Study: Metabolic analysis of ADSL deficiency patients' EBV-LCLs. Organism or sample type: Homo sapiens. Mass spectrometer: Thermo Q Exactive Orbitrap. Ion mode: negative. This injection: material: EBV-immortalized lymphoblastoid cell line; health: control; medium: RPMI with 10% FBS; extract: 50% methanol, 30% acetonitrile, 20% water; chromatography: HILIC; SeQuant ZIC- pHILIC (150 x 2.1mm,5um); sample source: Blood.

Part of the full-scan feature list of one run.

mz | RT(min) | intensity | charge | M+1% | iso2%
131.035 | 2.58 | 2.2e5 | - | - | -
131.071 | 2.58 | 2.1e5 | - | - | -
133.087 | 2.58 | 2.1e5 | - | - | -
247.119 | 2.58 | 2.0e5 | - | - | -
243.088 | 2.58 | 2.0e5 | - | - | -
111.045 | 2.58 | 1.9e5 | - | - | -
183.077 | 2.58 | 1.8e5 | - | - | -
169.051 | 2.58 | 1.7e5 | - | - | -
161.082 | 2.58 | 1.7e5 | - | - | -
159.103 | 2.58 | 1.6e5 | - | - | -
524.300 | 2.58 | 1.6e5 | - | - | -
271.119 | 2.58 | 1.6e5 | - | - | -
283.119 | 2.58 | 1.6e5 | - | - | -
229.072 | 2.58 | 1.5e5 | - | - | -
224.093 | 2.58 | 1.5e5 | - | - | -
215.056 | 2.58 | 1.5e5 | - | - | -
241.109 | 2.58 | 1.5e5 | - | - | -
155.035 | 2.58 | 1.4e5 | - | - | -
188.035 | 2.58 | 1.4e5 | - | - | -
257.103 | 2.58 | 1.4e5 | - | - | -
187.109 | 2.58 | 1.4e5 | - | - | -
313.130 | 2.58 | 1.3e5 | - | - | -
217.108 | 2.58 | 1.3e5 | - | - | -
283.155 | 2.58 | 1.2e5 | - | - | -
183.066 | 2.58 | 1.2e5 | - | - | -
211.098 | 2.58 | 1.2e5 | - | - | -
138.056 | 2.58 | 1.2e5 | - | - | -
229.108 | 2.58 | 1.2e5 | - | - | -
299.114 | 2.58 | 1.2e5 | - | - | -
242.104 | 2.58 | 1.2e5 | - | - | -
299.150 | 2.58 | 1.1e5 | - | - | -
125.061 | 2.58 | 1.1e5 | - | - | -
267.124 | 2.58 | 1.1e5 | - | - | -
273.135 | 2.58 | 1.1e5 | - | - | -
122.072 | 2.58 | 1.1e5 | - | - | -
154.051 | 2.58 | 1.1e5 | - | - | -
196.098 | 2.58 | 1.1e5 | - | - | -
201.113 | 2.58 | 1.1e5 | - | - | -
317.125 | 2.58 | 1.1e5 | - | - | -
365.161 | 2.58 | 1.0e5 | - | - | -
247.082 | 2.58 | 1.0e5 | - | - | -
123.045 | 2.58 | 9.7e4 | - | - | -
113.036 | 2.58 | 9.3e4 | - | - | -
97.030 | 2.58 | 9.2e4 | - | - | -
130.059 | 2.58 | 8.8e4 | - | - | -
133.066 | 2.58 | 8.7e4 | - | - | -
153.056 | 2.58 | 8.6e4 | - | - | -
325.166 | 2.58 | 8.6e4 | - | - | -
181.062 | 2.58 | 8.6e4 | - | - | -
311.114 | 2.58 | 8.1e4 | - | - | -
214.071 | 2.58 | 8.0e4 | - | - | -
301.130 | 2.58 | 7.8e4 | - | - | -
126.056 | 2.58 | 7.5e4 | - | - | -
285.171 | 2.58 | 7.3e4 | - | - | -
97.041 | 2.58 | 6.7e4 | - | - | -
212.093 | 2.58 | 6.3e4 | - | - | -
170.090 | 2.58 | 6.3e4 | - | - | -
177.023 | 2.60 | 5.8e5 | - | - | -
454.112 | 2.60 | 5.3e5 | - | - | -
99.057 | 2.60 | 4.8e5 | - | - | -
156.067 | 2.60 | 4.0e5 | - | - | -
125.036 | 2.60 | 3.6e5 | - | - | -
103.040 | 2.60 | 3.4e5 | - | - | -
125.900 | 2.60 | 2.5e5 | - | - | -
184.062 | 2.60 | 2.2e5 | - | - | -
166.051 | 2.60 | 2.1e5 | - | - | -
203.056 | 2.60 | 2.0e5 | - | - | -
203.002 | 2.60 | 2.0e5 | - | - | -
481.248 | 2.60 | 1.9e5 | - | - | -
147.066 | 2.60 | 1.8e5 | - | - | -
175.061 | 2.60 | 1.6e5 | - | - | -
189.077 | 2.60 | 1.5e5 | - | - | -
203.093 | 2.60 | 1.4e5 | - | - | -
145.014 | 2.60 | 1.2e5 | - | - | -
219.088 | 2.60 | 1.2e5 | - | - | -
125.024 | 2.60 | 1.1e5 | - | - | -
448.365 | 2.60 | 1.1e5 | - | - | -
261.098 | 2.60 | 9.5e4 | - | - | -
180.067 | 2.60 | 9.2e4 | - | - | -
456.236 | 2.60 | 6.9e4 | - | - | -
111.009 | 2.60 | 6.7e4 | - | - | -
482.255 | 2.62 | 8.2e5 | 2 | 53 | -
89.025 | 2.62 | 7.4e5 | - | - | -
192.034 | 2.62 | 4.0e5 | - | - | -
132.868 | 2.62 | 3.2e5 | - | - | -
162.023 | 2.62 | 2.2e5 | - | - | -
201.088 | 2.62 | 1.8e5 | - | - | -
172.098 | 2.62 | 1.5e5 | - | - | -
470.255 | 2.62 | 1.3e5 | - | - | -
248.998 | 2.62 | 9.0e4 | - | - | -
96.960 | 2.62 | 7.2e4 | - | - | -
178.815 | 2.64 | 4.8e5 | - | - | -
176.817 | 2.64 | 3.1e5 | - | - | -
220.767 | 2.64 | 1.4e5 | - | - | -
204.067 | 2.64 | 1.3e5 | - | - | -
154.015 | 2.64 | 1.2e5 | - | - | -
180.813 | 2.66 | 2.4e5 | - | - | -
112.041 | 2.66 | 1.5e5 | - | - | -
194.906 | 2.68 | 6.3e5 | - | - | -
150.056 | 2.68 | 1.4e5 | - | - | -
269.212 | 2.68 | 7.8e4 | - | - | -
254.698 | 2.68 | 7.2e4 | - | - | -
139.051 | 2.68 | 6.3e4 | - | - | -
204.913 | 2.70 | 7.0e4 | - | - | -
133.051 | 2.72 | 7.0e5 | 1 | 8 | -
80.917 | 2.74 | 2.4e5 | - | - | -
186.041 | 2.74 | 7.7e4 | - | - | -
189.034 | 2.77 | 6.9e4 | - | - | -
290.030 | 2.77 | 6.6e4 | - | - | -
179.035 | 2.79 | 6.4e5 | - | - | -
78.919 | 2.79 | 2.2e5 | - | - | -
300.028 | 2.79 | 1.9e5 | - | - | -
254.080 | 2.79 | 6.8e4 | - | - | -
252.088 | 2.79 | 6.7e4 | - | - | -
281.099 | 2.81 | 6.5e5 | - | - | -
170.997 | 2.81 | 5.8e5 | - | - | -
105.936 | 2.81 | 5.3e5 | - | - | -
73.030 | 2.81 | 5.2e5 | - | - | -
437.215 | 2.81 | 4.8e5 | 1 | 22 | -
88.040 | 2.81 | 2.6e5 | - | - | -
114.936 | 2.81 | 1.8e5 | - | - | -
298.030 | 2.81 | 1.8e5 | - | - | -
195.906 | 2.81 | 1.1e5 | - | - | -
147.030 | 2.81 | 9.0e4 | - | - | -
303.081 | 2.81 | 6.2e4 | - | - | -
240.085 | 2.83 | 2.8e5 | - | - | -
125.900 | 2.83 | 2.6e5 | - | - | -
392.069 | 2.83 | 2.0e5 | - | - | -
146.082 | 2.83 | 1.2e5 | - | - | -
268.925 | 2.83 | 8.0e4 | - | - | -
84.009 | 2.85 | 7.7e5 | - | - | -
162.077 | 2.85 | 3.2e5 | - | - | -
131.054 | 2.85 | 1.1e5 | - | - | -
102.056 | 2.87 | 6.7e5 | - | - | -
346.050 | 2.87 | 7.9e4 | - | - | -
107.050 | 2.89 | 2.3e5 | - | - | -
173.957 | 2.91 | 2.2e5 | - | - | -
219.101 | 2.91 | 7.7e4 | - | - | -
218.118 | 2.91 | 6.2e4 | - | - | -
154.037 | 2.93 | 6.8e4 | - | - | -
180.038 | 2.93 | 6.2e4 | - | - | -
144.030 | 2.96 | 8.0e4 | - | - | -
219.186 | 2.98 | 1.2e5 | - | - | -
111.020 | 3.00 | 4.9e5 | - | - | -
185.013 | 3.00 | 1.2e5 | - | - | -
262.067 | 3.00 | 1.0e5 | - | - | -
312.915 | 3.00 | 8.2e4 | - | - | -
244.906 | 3.00 | 6.6e4 | - | - | -
102.056 | 3.02 | 6.1e5 | - | - | -
110.976 | 3.02 | 2.3e5 | - | - | -
83.036 | 3.02 | 6.9e4 | - | - | -
267.233 | 3.02 | 6.0e4 | - | - | -
166.018 | 3.04 | 7.2e5 | 1 | 5 | -
88.040 | 3.04 | 3.0e5 | - | - | -
125.900 | 3.04 | 2.5e5 | - | - | -
243.081 | 3.04 | 2.2e5 | - | - | -
282.103 | 3.04 | 7.0e4 | - | - | -
100.004 | 3.08 | 7.7e4 | - | - | -
485.200 | 3.08 | 6.2e4 | - | - | -
142.051 | 3.10 | 2.0e5 | - | - | -
82.954 | 3.13 | 6.1e5 | - | - | -
173.045 | 3.13 | 5.4e5 | - | - | -
302.066 | 3.13 | 8.2e4 | - | - | -
350.052 | 3.13 | 7.2e4 | - | - | -
125.900 | 3.15 | 2.0e5 | - | - | -
334.897 | 3.15 | 1.9e5 | - | - | -
219.187 | 3.15 | 1.2e5 | - | - | -
89.016 | 3.15 | 1.0e5 | - | - | -
249.063 | 3.15 | 6.1e4 | - | - | -
78.919 | 3.17 | 2.3e5 | - | - | -
348.014 | 3.17 | 1.8e5 | - | - | -
219.167 | 3.17 | 9.7e4 | - | - | -
309.096 | 3.17 | 6.9e4 | - | - | -
196.073 | 3.17 | 6.6e4 | - | - | -
329.086 | 3.19 | 3.8e5 | 1 | 8 | -
266.090 | 3.19 | 3.0e5 | - | - | -
346.016 | 3.19 | 1.7e5 | - | - | -
395.132 | 3.19 | 1.1e5 | - | - | -
288.071 | 3.19 | 7.1e4 | - | - | -
190.072 | 3.21 | 4.5e5 | - | - | -
174.955 | 3.21 | 1.4e5 | - | - | -
148.007 | 3.21 | 8.5e4 | - | - | -
200.174 | 3.21 | 6.2e4 | - | - | -
84.951 | 3.23 | 2.2e5 | - | - | -
308.116 | 3.23 | 1.3e5 | - | - | -
140.035 | 3.23 | 6.8e4 | - | - | -
219.164 | 3.25 | 1.4e5 | - | - | -
250.037 | 3.25 | 1.3e5 | - | - | -
400.868 | 3.25 | 1.2e5 | - | - | -
163.040 | 3.25 | 1.0e5 | - | - | -
228.932 | 3.27 | 5.1e5 | - | - | -
252.884 | 3.27 | 1.1e5 | - | - | -
264.161 | 3.27 | 7.5e4 | - | - | -
256.920 | 3.27 | 6.9e4 | - | - | -
116.929 | 3.29 | 5.8e5 | - | - | -
162.960 | 3.29 | 5.1e5 | - | - | -
89.015 | 3.29 | 4.6e5 | - | - | -
129.019 | 3.29 | 2.5e5 | - | - | -
125.900 | 3.29 | 1.6e5 | - | - | -
89.001 | 3.29 | 1.2e5 | - | - | -
216.088 | 3.29 | 9.2e4 | - | - | -
167.932 | 3.29 | 8.1e4 | - | - | -
272.883 | 3.29 | 7.9e4 | - | - | -
219.186 | 3.31 | 1.1e5 | - | - | -
215.129 | 3.31 | 7.7e4 | - | - | -
247.083 | 3.31 | 6.8e4 | - | - | -
186.046 | 3.34 | 7.5e5 | - | - | -
307.112 | 3.34 | 6.9e5 | - | - | -
196.029 | 3.34 | 2.2e5 | - | - | -
254.882 | 3.34 | 1.1e5 | - | - | -
351.103 | 3.34 | 9.1e4 | - | - | -
182.054 | 3.36 | 4.7e5 | - | - | -
80.012 | 3.36 | 4.5e5 | - | - | -
154.947 | 3.36 | 2.6e5 | - | - | -
126.905 | 3.36 | 1.6e5 | - | - | -
178.072 | 3.36 | 1.1e5 | - | - | -
71.014 | 3.36 | 9.6e4 | - | - | -
355.016 | 3.36 | 6.2e4 | - | - | -
160.849 | 3.36 | 6.1e4 | - | - | -
188.939 | 3.38 | 2.3e5 | - | - | -
140.919 | 3.38 | 1.7e5 | - | - | -
228.127 | 3.38 | 1.1e5 | - | - | -
312.012 | 3.38 | 1.1e5 | - | - | -
156.943 | 3.38 | 5.9e4 | - | - | -
232.925 | 3.40 | 2.3e5 | - | - | -
125.900 | 3.40 | 2.1e5 | - | - | -
159.030 | 3.40 | 7.5e4 | - | - | -
84.009 | 3.42 | 7.4e5 | - | - | -
78.919 | 3.42 | 2.2e5 | - | - | -
89.016 | 3.44 | 5.0e5 | - | - | -
89.034 | 3.44 | 3.4e5 | - | - | -
156.963 | 3.44 | 1.6e5 | - | - | -
202.072 | 3.44 | 6.6e4 | - | - | -
89.033 | 3.46 | 5.8e5 | - | - | -
76.970 | 3.46 | 2.7e5 | - | - | -
128.030 | 3.46 | 6.9e4 | - | - | -
169.123 | 3.46 | 6.8e4 | - | - | -
168.050 | 3.48 | 1.7e5 | - | - | -
89.002 | 3.48 | 1.1e5 | - | - | -
89.027 | 3.50 | 5.0e5 | - | - | -
125.900 | 3.50 | 2.6e5 | - | - | -
89.029 | 3.50 | 2.4e5 | - | - | -
89.016 | 3.52 | 3.4e5 | - | - | -
89.035 | 3.52 | 1.6e5 | - | - | -
239.129 | 3.52 | 9.5e4 | - | - | -
118.005 | 3.52 | 6.7e4 | - | - | -
89.030 | 3.55 | 1.5e5 | - | - | -
89.048 | 3.55 | 1.4e5 | - | - | -
283.078 | 3.55 | 1.1e5 | - | - | -
89.009 | 3.55 | 7.4e4 | - | - | -
101.981 | 3.55 | 6.5e4 | - | - | -
89.028 | 3.57 | 4.5e5 | - | - | -
235.954 | 3.57 | 3.7e5 | - | - | -
167.035 | 3.57 | 7.0e4 | - | - | -
361.946 | 3.57 | 6.5e4 | - | - | -
298.047 | 3.57 | 6.3e4 | - | - | -
172.142 | 3.59 | 1.4e5 | - | - | -
89.035 | 3.59 | 1.4e5 | - | - | -
313.931 | 3.59 | 1.1e5 | - | - | -
114.936 | 3.61 | 1.4e5 | - | - | -
444.199 | 3.61 | 1.3e5 | - | - | -
249.049 | 3.61 | 1.0e5 | - | - | -
251.148 | 3.61 | 6.8e4 | - | - | -
84.009 | 3.65 | 7.4e5 | - | - | -
148.062 | 3.65 | 3.9e5 | - | - | -
125.900 | 3.65 | 2.4e5 | - | - | -
120.067 | 3.65 | 1.2e5 | - | - | -
211.057 | 3.65 | 9.4e4 | - | - | -
149.045 | 3.65 | 7.4e4 | - | - | -
328.046 | 3.65 | 6.5e4 | - | - | -
338.037 | 3.67 | 6.8e4 | - | - | -
219.209 | 3.67 | 6.0e4 | - | - | -
365.038 | 3.69 | 1.2e5 | - | - | -
408.142 | 3.69 | 1.1e5 | - | - | -
152.002 | 3.69 | 9.6e4 | - | - | -
265.044 | 3.69 | 7.6e4 | - | - | -
279.039 | 3.69 | 7.3e4 | - | - | -
322.989 | 3.71 | 3.1e5 | - | - | -
324.987 | 3.71 | 2.8e5 | - | - | -
147.045 | 3.71 | 1.2e5 | - | - | -
299.066 | 3.71 | 1.2e5 | - | - | -
405.031 | 3.71 | 6.8e4 | - | - | -
219.078 | 3.71 | 6.2e4 | - | - | -
259.073 | 3.74 | 7.1e5 | - | - | -
129.032 | 3.74 | 1.6e5 | - | - | -
481.194 | 3.74 | 7.1e4 | - | - | -
111.020 | 3.76 | 8.0e5 | - | - | -
481.162 | 3.76 | 4.7e5 | 1 | 21 | -
322.069 | 3.76 | 2.5e5 | - | - | -
475.191 | 3.76 | 9.9e4 | - | - | -
303.063 | 3.76 | 7.8e4 | - | - | -
343.056 | 3.76 | 7.3e4 | - | - | -
448.180 | 3.76 | 7.0e4 | - | - | -
135.066 | 3.78 | 3.3e5 | - | - | -
245.078 | 3.78 | 7.8e4 | - | - | -
79.956 | 3.78 | 7.0e4 | - | - | -
174.077 | 3.78 | 6.0e4 | - | - | -
497.173 | 3.80 | 1.1e5 | - | - | -
297.244 | 3.80 | 8.8e4 | - | - | -
144.067 | 3.80 | 8.1e4 | - | - | -
72.009 | 3.80 | 6.7e4 | - | - | -
260.077 | 3.80 | 6.2e4 | - | - | -
299.092 | 3.82 | 2.0e5 | - | - | -
191.031 | 3.82 | 1.4e5 | - | - | -
84.009 | 3.84 | 7.0e5 | - | - | -
73.030 | 3.84 | 5.0e5 | - | - | -
217.072 | 3.84 | 6.5e4 | - | - | -
300.120 | 3.84 | 6.1e4 | - | - | -
125.900 | 3.86 | 2.8e5 | - | - | -
215.838 | 3.86 | 7.6e4 | - | - | -
219.186 | 3.88 | 1.2e5 | - | - | -
151.021 | 3.88 | 1.1e5 | - | - | -
128.011 | 3.88 | 8.5e4 | - | - | -
430.085 | 3.90 | 1.2e5 | - | - | -
315.058 | 3.90 | 6.7e4 | - | - | -
85.030 | 3.92 | 4.5e5 | - | - | -
212.018 | 3.92 | 2.3e5 | - | - | -
114.936 | 3.92 | 1.7e5 | - | - | -
120.067 | 3.92 | 8.1e4 | - | - | -
116.960 | 3.92 | 6.8e4 | - | - | -
218.086 | 3.94 | 2.5e5 | - | - | -
115.004 | 3.94 | 2.4e5 | - | - | -
157.013 | 3.94 | 2.3e5 | - | - | -
339.123 | 3.94 | 1.5e5 | - | - | -
410.098 | 3.94 | 1.3e5 | - | - | -
96.985 | 3.94 | 1.1e5 | - | - | -
238.089 | 3.94 | 9.3e4 | - | - | -
239.065 | 3.94 | 7.4e4 | - | - | -
388.117 | 3.97 | 5.8e5 | 1 | 15 | -
264.074 | 3.97 | 2.4e5 | - | - | -
286.056 | 3.97 | 1.5e5 | - | - | -
411.057 | 3.97 | 1.3e5 | - | - | -
539.141 | 3.97 | 1.2e5 | - | - | -
82.030 | 3.97 | 1.1e5 | - | - | -
149.061 | 3.97 | 7.7e4 | - | - | -
154.037 | 3.97 | 6.0e4 | - | - | -
219.186 | 3.99 | 1.3e5 | - | - | -
128.012 | 3.99 | 1.2e5 | - | - | -
79.956 | 3.99 | 7.2e4 | - | - | -
128.042 | 4.01 | 4.7e5 | - | - | -
129.032 | 4.01 | 4.6e5 | - | - | -
128.052 | 4.01 | 2.9e5 | - | - | -
129.019 | 4.01 | 2.4e5 | - | - | -
128.046 | 4.01 | 2.2e5 | - | - | -
128.060 | 4.01 | 9.7e4 | - | - | -
139.023 | 4.01 | 9.1e4 | - | - | -
239.097 | 4.01 | 8.7e4 | - | - | -
227.961 | 4.03 | 3.2e5 | - | - | -
127.995 | 4.03 | 1.7e5 | - | - | -
128.022 | 4.05 | 4.3e5 | - | - | -
128.016 | 4.05 | 1.5e5 | - | - | -
190.016 | 4.05 | 7.6e4 | - | - | -
561.122 | 4.05 | 6.3e4 | - | - | -
128.074 | 4.07 | 2.0e5 | - | - | -
128.055 | 4.07 | 1.5e5 | - | - | -
303.998 | 4.07 | 1.2e5 | - | - | -
366.167 | 4.07 | 1.1e5 | - | - | -
227.093 | 4.07 | 8.2e4 | - | - | -
87.020 | 4.07 | 6.0e4 | - | - | -
128.020 | 4.09 | 6.0e5 | - | - | -
129.056 | 4.09 | 4.8e5 | - | - | -
125.900 | 4.09 | 2.9e5 | - | - | -
114.936 | 4.09 | 1.8e5 | - | - | -
127.997 | 4.09 | 1.3e5 | - | - | -
205.832 | 4.09 | 1.3e5 | - | - | -
363.017 | 4.09 | 9.1e4 | - | - | -
452.067 | 4.09 | 8.5e4 | - | - | -
147.066 | 4.09 | 7.2e4 | - | - | -
92.026 | 4.09 | 6.9e4 | - | - | -
207.830 | 4.09 | 6.4e4 | - | - | -
84.009 | 4.11 | 8.1e5 | - | - | -
303.000 | 4.11 | 1.8e5 | - | - | -
131.043 | 4.11 | 6.0e4 | - | - | -
128.026 | 4.13 | 2.1e5 | - | - | -
127.015 | 4.13 | 6.6e4 | - | - | -
128.050 | 4.16 | 6.0e5 | - | - | -
190.010 | 4.16 | 5.7e5 | 1 | 6 | -
128.043 | 4.16 | 3.3e5 | - | - | -
301.042 | 4.16 | 2.3e5 | - | - | -
155.010 | 4.16 | 1.7e5 | - | - | -
129.041 | 4.16 | 1.1e5 | - | - | -
103.015 | 4.16 | 8.9e4 | - | - | -
219.209 | 4.16 | 7.8e4 | - | - | -
331.115 | 4.16 | 6.7e4 | - | - | -
73.030 | 4.18 | 5.4e5 | - | - | -
323.024 | 4.18 | 1.8e5 | - | - | -
128.024 | 4.18 | 1.6e5 | - | - | -
226.083 | 4.18 | 1.1e5 | - | - | -
97.041 | 4.18 | 9.7e4 | - | - | -
219.087 | 4.18 | 7.8e4 | - | - | -
271.881 | 4.18 | 7.1e4 | - | - | -
151.076 | 4.18 | 6.4e4 | - | - | -
102.056 | 4.20 | 6.4e5 | - | - | -
144.030 | 4.20 | 6.1e5 | - | - | -
129.032 | 4.20 | 4.1e5 | - | - | -
129.041 | 4.20 | 1.2e5 | - | - | -
282.252 | 4.20 | 1.1e5 | - | - | -
349.126 | 4.20 | 1.0e5 | - | - | -
130.081 | 4.20 | 9.4e4 | - | - | -
94.992 | 4.20 | 9.1e4 | - | - | -
